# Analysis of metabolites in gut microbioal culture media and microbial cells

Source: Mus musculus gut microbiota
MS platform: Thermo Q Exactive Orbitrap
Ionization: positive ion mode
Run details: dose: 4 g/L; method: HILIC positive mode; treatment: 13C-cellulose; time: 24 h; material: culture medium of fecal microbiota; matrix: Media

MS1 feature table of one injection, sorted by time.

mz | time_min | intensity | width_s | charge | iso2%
89.108 | 1.08 | 4.3e6 | 14 | 1 | -
146.165 | 1.08 | 2.7e6 | 6 | 1 | 24
138.091 | 1.08 | 1.7e6 | 7 | 1 | -
194.084 | 1.08 | 1.2e6 | 49 | 1 | -
74.094 | 1.08 | 5.2e5 | 10 | - | -
604.383 | 1.11 | 1.2e6 | 9 | 1 | 9
141.113 | 1.11 | 7.8e5 | 4 | 1 | -
117.139 | 1.13 | 1.0e6 | 10 | - | -
632.414 | 1.13 | 5.7e5 | 7 | 1 | -
83.061 | 1.13 | 4.6e5 | 11 | - | -
156.149 | 1.13 | 4.4e5 | 13 | - | -
141.113 | 1.15 | 1.4e6 | 4 | 1 | -
100.112 | 1.15 | 1.4e6 | 14 | 1 | -
158.165 | 1.15 | 6.6e5 | 13 | - | -
155.129 | 1.15 | 5.6e5 | 7 | - | -
128.953 | 1.18 | 4.6e6 | 10 | - | -
144.927 | 1.18 | 1.1e6 | 9 | - | -
234.917 | 1.18 | 6.2e5 | 9 | - | -
74.114 | 1.18 | 5.2e5 | 7 | - | -
274.910 | 1.18 | 5.1e5 | 9 | - | -
62.983 | 1.18 | 4.9e5 | 7 | - | -
88.076 | 1.18 | 4.7e5 | 43 | - | -
135.101 | 1.27 | 6.5e5 | 19 | - | -
100.076 | 1.34 | 3.7e6 | 3 | - | -
89.108 | 1.34 | 2.2e6 | 3 | - | -
145.170 | 1.35 | 1.0e6 | 2 | - | -
138.091 | 1.37 | 1.3e6 | 3 | - | -
145.170 | 1.39 | 1.1e6 | 21 | - | -
100.076 | 1.41 | 4.0e6 | 8 | - | -
89.108 | 1.41 | 2.5e6 | 7 | - | -
135.101 | 1.41 | 7.9e5 | 9 | - | -
72.081 | 1.43 | 4.3e6 | 7 | - | -
113.108 | 1.55 | 6.7e5 | 19 | - | -
284.196 | 1.55 | 5.3e5 | 48 | - | -
72.082 | 1.57 | 4.4e6 | 4 | - | -
100.076 | 1.57 | 4.0e6 | 9 | - | -
89.108 | 1.60 | 2.3e6 | 4 | - | -
171.113 | 1.60 | 1.1e6 | 53 | - | -
138.091 | 1.62 | 1.3e6 | 16 | - | -
122.096 | 1.62 | 9.0e5 | 51 | - | -
114.092 | 1.62 | 7.6e5 | 5 | - | -
239.138 | 1.62 | 5.2e5 | 45 | 1 | 5
72.081 | 1.63 | 4.1e6 | 6 | - | -
234.077 | 1.72 | 6.4e5 | 32 | - | -
89.108 | 1.73 | 2.3e6 | 5 | - | -
100.076 | 1.75 | 3.6e6 | 6 | - | -
138.091 | 1.75 | 1.2e6 | 6 | - | -
135.101 | 1.75 | 8.4e5 | 26 | 1 | -
114.092 | 1.75 | 7.8e5 | 15 | - | -
104.071 | 1.76 | 5.2e5 | 40 | - | -
300.194 | 1.76 | 4.9e5 | 15 | 1 | -
604.529 | 1.82 | 1.1e6 | 6 | 1 | -
606.545 | 1.82 | 6.3e5 | 7 | 1 | -
576.498 | 1.84 | 4.1e6 | 11 | 1 | -
578.514 | 1.84 | 2.6e6 | 13 | 1 | -
561.487 | 1.84 | 5.6e5 | 10 | 1 | -
620.524 | 1.84 | 4.8e5 | 8 | 1 | -
574.482 | 1.86 | 1.7e6 | 13 | 1 | -
557.456 | 1.89 | 8.0e5 | 13 | 1 | -
575.466 | 1.91 | 1.0e6 | 11 | - | -
590.480 | 1.91 | 9.4e5 | 14 | - | -
604.459 | 1.91 | 8.1e5 | 11 | - | -
559.472 | 1.91 | 6.6e5 | 11 | 1 | -
573.451 | 1.91 | 4.8e5 | 9 | - | -
618.475 | 1.91 | 4.4e5 | 10 | - | -
555.368 | 1.94 | 8.7e5 | 11 | - | -
433.367 | 1.94 | 6.2e5 | 10 | - | -
568.493 | 1.94 | 4.5e5 | 9 | - | -
461.362 | 1.96 | 3.0e6 | 13 | - | -
655.524 | 1.96 | 2.5e6 | 13 | 1 | 32
460.353 | 1.96 | 1.9e6 | 11 | - | -
576.465 | 1.96 | 1.9e6 | 13 | - | -
362.376 | 1.96 | 1.6e6 | 11 | - | -
301.216 | 1.96 | 1.4e6 | 23 | - | -
585.270 | 1.96 | 1.3e6 | 11 | 1 | -
540.426 | 1.96 | 1.0e6 | 11 | - | -
348.253 | 1.96 | 9.3e5 | 10 | - | -
590.560 | 1.96 | 8.6e5 | 7 | - | -
584.262 | 1.96 | 6.8e5 | 10 | - | -
659.538 | 1.96 | 6.5e5 | 9 | - | -
554.477 | 1.96 | 6.2e5 | 9 | - | -
658.535 | 1.96 | 6.1e5 | 7 | - | -
197.081 | 1.96 | 5.9e5 | 9 | - | -
627.493 | 1.96 | 5.0e5 | 9 | - | -
349.273 | 1.96 | 4.4e5 | 7 | - | -
344.315 | 1.98 | 4.7e6 | 10 | 1 | -
334.344 | 1.98 | 4.3e6 | 11 | - | -
459.346 | 1.98 | 2.8e6 | 13 | - | -
253.252 | 1.98 | 2.5e6 | 10 | - | -
360.360 | 1.98 | 2.4e6 | 11 | - | -
641.509 | 1.98 | 2.1e6 | 13 | 1 | 20
318.300 | 1.98 | 1.7e6 | 10 | - | -
267.232 | 1.98 | 1.7e6 | 10 | - | -
334.237 | 1.98 | 1.1e6 | 14 | - | -
591.563 | 1.98 | 1.1e6 | 11 | - | -
812.563 | 1.98 | 1.0e6 | 7 | - | -
339.289 | 1.98 | 9.3e5 | 20 | - | -
314.269 | 1.98 | 8.3e5 | 9 | - | -
358.344 | 1.98 | 8.2e5 | 10 | - | -
417.299 | 1.98 | 8.1e5 | 10 | - | -
359.357 | 1.98 | 7.6e5 | 9 | - | -
223.169 | 1.98 | 7.1e5 | 11 | - | -
300.320 | 1.98 | 6.2e5 | 9 | - | -
449.149 | 1.98 | 5.9e5 | 6 | - | -
445.331 | 1.98 | 5.5e5 | 9 | - | -
193.159 | 1.98 | 5.5e5 | 6 | - | -
270.309 | 1.98 | 5.2e5 | 4 | - | -
325.273 | 1.98 | 5.0e5 | 7 | - | -
247.058 | 1.98 | 4.7e5 | 10 | - | -
336.360 | 1.98 | 4.6e5 | 6 | - | -
285.242 | 2.01 | 4.8e6 | 10 | 1 | -
263.237 | 2.01 | 3.7e6 | 11 | 1 | -
313.273 | 2.01 | 3.6e6 | 21 | 1 | 15
255.232 | 2.01 | 2.7e6 | 11 | 1 | -
378.371 | 2.01 | 2.6e6 | 11 | - | -
331.325 | 2.01 | 2.4e6 | 9 | - | -
301.323 | 2.01 | 2.0e6 | 11 | - | -
798.547 | 2.01 | 1.8e6 | 10 | 1 | -
378.230 | 2.01 | 1.6e6 | 9 | - | -
466.174 | 2.01 | 1.6e6 | 9 | - | -
447.346 | 2.01 | 1.6e6 | 13 | - | -
330.313 | 2.01 | 1.6e6 | 11 | - | -
333.341 | 2.01 | 1.3e6 | 10 | - | -
225.221 | 2.01 | 1.3e6 | 10 | - | -
167.034 | 2.01 | 1.1e6 | 10 | - | -
321.242 | 2.01 | 1.0e6 | 10 | - | -
419.315 | 2.01 | 1.0e6 | 20 | - | -
245.226 | 2.01 | 1.0e6 | 10 | - | -
293.174 | 2.01 | 9.8e5 | 10 | - | -
323.258 | 2.01 | 8.6e5 | 10 | - | -
305.247 | 2.01 | 8.5e5 | 16 | - | -
286.238 | 2.01 | 8.4e5 | 9 | - | -
307.263 | 2.01 | 7.8e5 | 10 | - | -
784.531 | 2.01 | 7.8e5 | 7 | - | -
374.339 | 2.01 | 6.8e5 | 6 | - | -
475.341 | 2.01 | 6.8e5 | 10 | - | -
185.154 | 2.01 | 6.2e5 | 7 | - | -
330.322 | 2.01 | 6.1e5 | 10 | - | -
484.415 | 2.01 | 5.4e5 | 6 | - | -
165.127 | 2.01 | 4.5e5 | 7 | - | -
280.294 | 2.03 | 4.0e6 | 10 | - | -
313.296 | 2.03 | 3.8e6 | 13 | - | -
277.216 | 2.03 | 3.7e6 | 16 | 1 | -
288.253 | 2.03 | 2.7e6 | 11 | - | -
637.304 | 2.03 | 2.3e6 | 13 | 1 | -
380.386 | 2.03 | 2.1e6 | 10 | - | -
265.253 | 2.03 | 1.9e6 | 10 | - | -
263.286 | 2.03 | 1.7e6 | 10 | - | -
538.143 | 2.03 | 1.7e6 | 9 | 1 | -
196.190 | 2.03 | 1.6e6 | 9 | - | -
161.145 | 2.03 | 1.5e6 | 17 | - | -
293.269 | 2.03 | 1.5e6 | 13 | - | -
373.308 | 2.03 | 1.4e6 | 13 | - | -
331.306 | 2.03 | 1.3e6 | 11 | - | -
330.264 | 2.03 | 1.2e6 | 10 | - | -
265.143 | 2.03 | 1.2e6 | 16 | - | -
377.367 | 2.03 | 1.1e6 | 10 | - | -
376.355 | 2.03 | 1.1e6 | 11 | - | -
239.232 | 2.03 | 1.1e6 | 9 | - | -
211.209 | 2.03 | 9.0e5 | 7 | - | -
521.117 | 2.03 | 8.8e5 | 7 | - | -
303.232 | 2.03 | 8.8e5 | 11 | - | -
343.243 | 2.03 | 8.7e5 | 9 | - | -
269.248 | 2.03 | 8.2e5 | 10 | - | -
247.242 | 2.03 | 7.5e5 | 13 | - | -
217.195 | 2.03 | 6.9e5 | 7 | - | -
372.323 | 2.03 | 6.7e5 | 6 | - | -
167.143 | 2.03 | 6.5e5 | 7 | - | -
272.222 | 2.03 | 5.7e5 | 7 | - | -
355.297 | 2.03 | 5.2e5 | 6 | - | -
257.211 | 2.03 | 5.0e5 | 10 | - | -
295.226 | 2.05 | 5.0e6 | 16 | 1 | -
327.191 | 2.05 | 4.8e6 | 10 | 1 | -
348.324 | 2.05 | 4.7e6 | 11 | - | -
313.237 | 2.05 | 4.0e6 | 11 | 1 | -
350.339 | 2.05 | 3.9e6 | 9 | - | -
542.513 | 2.05 | 3.6e6 | 19 | 1 | -
328.278 | 2.05 | 2.7e6 | 14 | - | -
293.211 | 2.05 | 2.6e6 | 20 | - | -
326.262 | 2.05 | 2.0e6 | 19 | - | -
558.535 | 2.05 | 1.9e6 | 17 | - | -
132.147 | 2.05 | 1.8e6 | 17 | - | -
347.320 | 2.05 | 1.4e6 | 11 | - | -
311.280 | 2.05 | 1.4e6 | 13 | - | -
178.180 | 2.05 | 1.3e6 | 11 | - | -
113.097 | 2.05 | 1.2e6 | 20 | - | -
443.352 | 2.05 | 1.2e6 | 17 | - | -
104.125 | 2.05 | 1.2e6 | 11 | - | -
224.213 | 2.05 | 1.2e6 | 13 | - | -
384.212 | 2.05 | 1.1e6 | 9 | - | -
349.336 | 2.05 | 1.1e6 | 7 | - | -
680.479 | 2.05 | 1.1e6 | 14 | - | -
235.205 | 2.05 | 1.1e6 | 14 | - | -
251.200 | 2.05 | 9.4e5 | 13 | - | -
179.143 | 2.05 | 9.4e5 | 19 | - | -
341.017 | 2.05 | 8.7e5 | 13 | - | -
347.330 | 2.05 | 8.6e5 | 6 | - | -
413.377 | 2.05 | 8.2e5 | 16 | - | -
589.301 | 2.05 | 7.8e5 | 14 | - | -
149.182 | 2.05 | 6.4e5 | 7 | - | -
278.278 | 2.05 | 6.4e5 | 7 | - | -
277.266 | 2.05 | 6.1e5 | 10 | - | -
66.575 | 2.05 | 5.3e5 | 6 | - | -
363.252 | 2.05 | 4.7e5 | 9 | - | -
654.330 | 2.08 | 4.8e6 | 13 | 1 | -
330.294 | 2.08 | 4.5e6 | 11 | - | -
309.256 | 2.08 | 4.4e6 | 19 | - | -
293.261 | 2.08 | 4.4e6 | 16 | - | -
389.268 | 2.08 | 4.0e6 | 11 | 1 | -
310.268 | 2.08 | 3.7e6 | 16 | - | -
320.301 | 2.08 | 3.0e6 | 9 | - | -
348.333 | 2.08 | 2.8e6 | 10 | - | -
266.250 | 2.08 | 2.6e6 | 9 | - | -
287.221 | 2.08 | 2.4e6 | 10 | - | -
269.211 | 2.08 | 2.3e6 | 10 | - | -
672.198 | 2.08 | 2.3e6 | 11 | 1 | 33
66.464 | 2.08 | 2.2e6 | 11 | - | -
301.268 | 2.08 | 2.0e6 | 9 | - | -
371.257 | 2.08 | 2.0e6 | 13 | - | -
384.772 | 2.08 | 2.0e6 | 9 | 2 | -
371.101 | 2.08 | 1.9e6 | 10 | - | -
311.221 | 2.08 | 1.9e6 | 17 | - | -
255.159 | 2.08 | 1.8e6 | 14 | - | -
191.183 | 2.08 | 1.8e6 | 14 | - | -
67.798 | 2.08 | 1.7e6 | 11 | - | -
143.135 | 2.08 | 1.7e6 | 14 | - | -
119.144 | 2.08 | 1.7e6 | 13 | - | -
209.194 | 2.08 | 1.6e6 | 11 | - | -
308.252 | 2.08 | 1.5e6 | 16 | - | -
148.142 | 2.08 | 1.4e6 | 16 | - | -
346.308 | 2.08 | 1.4e6 | 14 | - | -
441.787 | 2.08 | 1.2e6 | 10 | - | -
332.337 | 2.08 | 1.2e6 | 21 | - | -
395.196 | 2.08 | 1.2e6 | 11 | - | -
272.185 | 2.08 | 1.1e6 | 13 | - | -
307.240 | 2.08 | 1.1e6 | 16 | - | -
206.202 | 2.08 | 1.0e6 | 23 | - | -
447.099 | 2.08 | 1.0e6 | 10 | - | -
124.085 | 2.08 | 9.6e5 | 13 | - | -
175.188 | 2.08 | 8.5e5 | 11 | - | -
171.157 | 2.08 | 8.3e5 | 16 | - | -
296.252 | 2.08 | 8.1e5 | 16 | - | -
102.109 | 2.08 | 8.0e5 | 10 | - | -
149.132 | 2.08 | 7.7e5 | 20 | - | -
359.028 | 2.08 | 6.5e5 | 7 | - | -
282.273 | 2.08 | 6.0e5 | 9 | - | -
431.312 | 2.08 | 6.0e5 | 11 | - | -
207.178 | 2.10 | 4.8e6 | 13 | - | -
117.128 | 2.10 | 4.7e6 | 16 | - | -
664.490 | 2.10 | 4.1e6 | 14 | 1 | 52
445.119 | 2.10 | 3.5e6 | 13 | 1 | -
319.165 | 2.10 | 3.2e6 | 10 | - | -
663.452 | 2.10 | 2.9e6 | 16 | 1 | -
297.082 | 2.10 | 2.9e6 | 13 | - | -
325.250 | 2.10 | 2.7e6 | 16 | - | -
281.051 | 2.10 | 2.5e6 | 14 | - | -
512.158 | 2.10 | 2.3e6 | 14 | 1 | -
164.137 | 2.10 | 2.1e6 | 16 | - | -
176.164 | 2.10 | 1.9e6 | 14 | - | -
399.250 | 2.10 | 1.8e6 | 11 | - | -
66.149 | 2.10 | 1.8e6 | 7 | - | -
166.152 | 2.10 | 1.8e6 | 11 | - | -
179.156 | 2.10 | 1.7e6 | 14 | - | -
283.030 | 2.10 | 1.7e6 | 13 | - | -
291.173 | 2.10 | 1.7e6 | 7 | - | -
586.177 | 2.10 | 1.6e6 | 13 | - | -
330.032 | 2.10 | 1.5e6 | 10 | - | -
128.116 | 2.10 | 1.5e6 | 20 | - | -
410.228 | 2.10 | 1.4e6 | 9 | - | -
447.282 | 2.10 | 1.3e6 | 9 | - | -
232.245 | 2.10 | 1.2e6 | 9 | - | -
181.171 | 2.10 | 1.2e6 | 11 | - | -
389.111 | 2.10 | 1.2e6 | 9 | - | -
300.283 | 2.10 | 1.2e6 | 11 | - | -
438.379 | 2.10 | 1.1e6 | 7 | - | -
362.302 | 2.10 | 1.1e6 | 13 | - | -
163.161 | 2.10 | 1.0e6 | 13 | - | -
417.085 | 2.10 | 1.0e6 | 13 | - | -
291.245 | 2.10 | 1.0e6 | 10 | - | -
650.474 | 2.10 | 9.9e5 | 13 | - | -
87.091 | 2.10 | 9.5e5 | 11 | - | -
394.352 | 2.10 | 9.4e5 | 9 | - | -
189.168 | 2.10 | 9.1e5 | 11 | - | -
319.298 | 2.10 | 9.0e5 | 6 | - | -
134.163 | 2.10 | 8.9e5 | 13 | - | -
147.166 | 2.10 | 8.7e5 | 11 | - | -
237.216 | 2.10 | 7.9e5 | 11 | - | -
355.069 | 2.10 | 7.8e5 | 6 | - | -
548.533 | 2.10 | 7.4e5 | 11 | - | -
433.331 | 2.10 | 7.3e5 | 13 | - | -
270.245 | 2.10 | 6.9e5 | 6 | - | -
294.236 | 2.10 | 6.6e5 | 7 | - | -
250.256 | 2.13 | 4.4e6 | 10 | - | -
233.248 | 2.13 | 3.6e6 | 9 | - | -
225.189 | 2.13 | 3.2e6 | 11 | - | -
285.273 | 2.13 | 3.1e6 | 9 | - | -
267.263 | 2.13 | 3.0e6 | 10 | - | -
350.320 | 2.13 | 2.8e6 | 10 | - | -
430.243 | 2.13 | 2.8e6 | 11 | - | -
250.143 | 2.13 | 2.8e6 | 10 | - | -
160.169 | 2.13 | 2.6e6 | 14 | - | -
65.925 | 2.13 | 2.5e6 | 9 | - | -
350.349 | 2.13 | 2.1e6 | 11 | - | -
145.150 | 2.13 | 1.8e6 | 19 | - | -
333.263 | 2.13 | 1.7e6 | 9 | - | -
292.257 | 2.13 | 1.6e6 | 17 | - | -
667.500 | 2.13 | 1.5e6 | 10 | - | -
668.503 | 2.13 | 1.5e6 | 9 | 1 | -
194.175 | 2.13 | 1.5e6 | 14 | - | -
422.322 | 2.13 | 1.4e6 | 11 | - | -
149.045 | 2.13 | 1.3e6 | 16 | - | -
322.317 | 2.13 | 1.2e6 | 7 | - | -
173.173 | 2.13 | 1.2e6 | 11 | - | -
688.607 | 2.13 | 1.1e6 | 16 | - | -
241.184 | 2.13 | 1.0e6 | 9 | - | -
249.252 | 2.13 | 1.0e6 | 7 | - | -
324.247 | 2.13 | 1.0e6 | 9 | - | -
146.126 | 2.13 | 9.9e5 | 21 | - | -
206.175 | 2.13 | 9.7e5 | 16 | - | -
590.301 | 2.13 | 9.5e5 | 13 | - | -
145.101 | 2.13 | 9.3e5 | 19 | - | -
718.580 | 2.13 | 8.7e5 | 10 | - | -
424.363 | 2.13 | 7.1e5 | 11 | - | -
364.318 | 2.15 | 4.7e6 | 10 | - | -
448.285 | 2.15 | 3.9e6 | 10 | - | -
347.292 | 2.15 | 3.8e6 | 11 | - | -
298.059 | 2.15 | 3.5e6 | 9 | - | -
343.261 | 2.15 | 3.0e6 | 17 | - | -
365.331 | 2.15 | 2.7e6 | 10 | - | -
182.147 | 2.15 | 2.5e6 | 11 | - | -
348.304 | 2.15 | 2.4e6 | 9 | - | -
120.081 | 2.15 | 2.3e6 | 26 | - | -
348.274 | 2.15 | 2.0e6 | 10 | - | -
299.061 | 2.15 | 1.9e6 | 14 | - | -
436.341 | 2.15 | 1.6e6 | 10 | - | -
130.131 | 2.15 | 1.5e6 | 21 | - | -
370.233 | 2.15 | 1.5e6 | 9 | - | -
250.219 | 2.15 | 1.3e6 | 19 | - | -
363.315 | 2.15 | 1.3e6 | 9 | - | -
346.289 | 2.15 | 1.3e6 | 13 | - | -
115.113 | 2.15 | 1.2e6 | 23 | - | -
524.343 | 2.15 | 1.2e6 | 6 | - | -
500.379 | 2.15 | 1.1e6 | 7 | - | -
678.506 | 2.15 | 1.1e6 | 14 | - | -
378.297 | 2.15 | 1.0e6 | 11 | - | -
349.345 | 2.15 | 9.5e5 | 9 | - | -
758.219 | 2.15 | 9.5e5 | 14 | 1 | -
389.304 | 2.15 | 8.6e5 | 10 | - | -
562.548 | 2.15 | 6.9e5 | 14 | - | -
559.539 | 2.15 | 5.4e5 | 10 | - | -
236.128 | 2.17 | 2.8e6 | 10 | - | -
365.181 | 2.17 | 2.8e6 | 10 | - | -
345.276 | 2.17 | 2.5e6 | 17 | - | -
397.212 | 2.17 | 2.4e6 | 10 | - | -
337.211 | 2.17 | 2.3e6 | 10 | - | -
442.337 | 2.17 | 1.6e6 | 10 | - | -
316.016 | 2.17 | 1.5e6 | 9 | - | -
331.284 | 2.17 | 1.4e6 | 19 | - | -
399.227 | 2.17 | 1.4e6 | 13 | - | -
407.278 | 2.17 | 1.4e6 | 14 | - | -
356.217 | 2.17 | 1.4e6 | 10 | - | -
160.079 | 2.17 | 1.3e6 | 6 | - | -
466.388 | 2.17 | 1.0e6 | 11 | - | -
546.527 | 2.17 | 9.7e5 | 17 | - | -
267.171 | 2.17 | 9.7e5 | 11 | - | -
703.573 | 2.17 | 9.3e5 | 6 | - | -
272.127 | 2.17 | 9.0e5 | 7 | - | -
324.191 | 2.17 | 8.7e5 | 16 | - | -
341.245 | 2.17 | 8.7e5 | 17 | - | -
254.250 | 2.17 | 7.8e5 | 13 | - | -
273.180 | 2.17 | 6.6e5 | 10 | - | -
151.148 | 2.17 | 6.3e5 | 11 | - | -
154.086 | 2.20 | 4.7e6 | 11 | - | -
445.367 | 2.20 | 4.4e6 | 17 | - | -
315.195 | 2.20 | 3.3e6 | 10 | - | -
375.289 | 2.20 | 3.2e6 | 10 | - | -
449.347 | 2.20 | 3.0e6 | 7 | 1 | -
284.044 | 2.20 | 3.0e6 | 7 | - | -
266.088 | 2.20 | 2.7e6 | 7 | - | -
335.196 | 2.20 | 2.2e6 | 9 | - | -
226.180 | 2.20 | 2.0e6 | 7 | - | -
424.305 | 2.20 | 2.0e6 | 10 | - | -
384.295 | 2.20 | 1.9e6 | 7 | - | -
427.356 | 2.20 | 1.8e6 | 17 | - | -
244.190 | 2.20 | 1.8e6 | 7 | - | -
301.154 | 2.20 | 1.7e6 | 9 | - | -
400.290 | 2.20 | 1.7e6 | 6 | - | -
126.091 | 2.20 | 1.7e6 | 14 | - | -
302.232 | 2.20 | 1.6e6 | 9 | - | -
291.253 | 2.20 | 1.4e6 | 9 | - | -
296.197 | 2.20 | 1.4e6 | 9 | - | -
285.144 | 2.20 | 1.3e6 | 11 | - | -
490.424 | 2.20 | 1.2e6 | 17 | - | -
219.195 | 2.20 | 1.2e6 | 6 | - | -
544.520 | 2.20 | 1.1e6 | 16 | - | -
361.271 | 2.20 | 1.1e6 | 10 | - | -
268.230 | 2.20 | 1.1e6 | 20 | - | -
491.231 | 2.20 | 1.0e6 | 6 | - | -
370.279 | 2.20 | 1.0e6 | 6 | - | -
560.542 | 2.20 | 9.8e5 | 14 | - | -
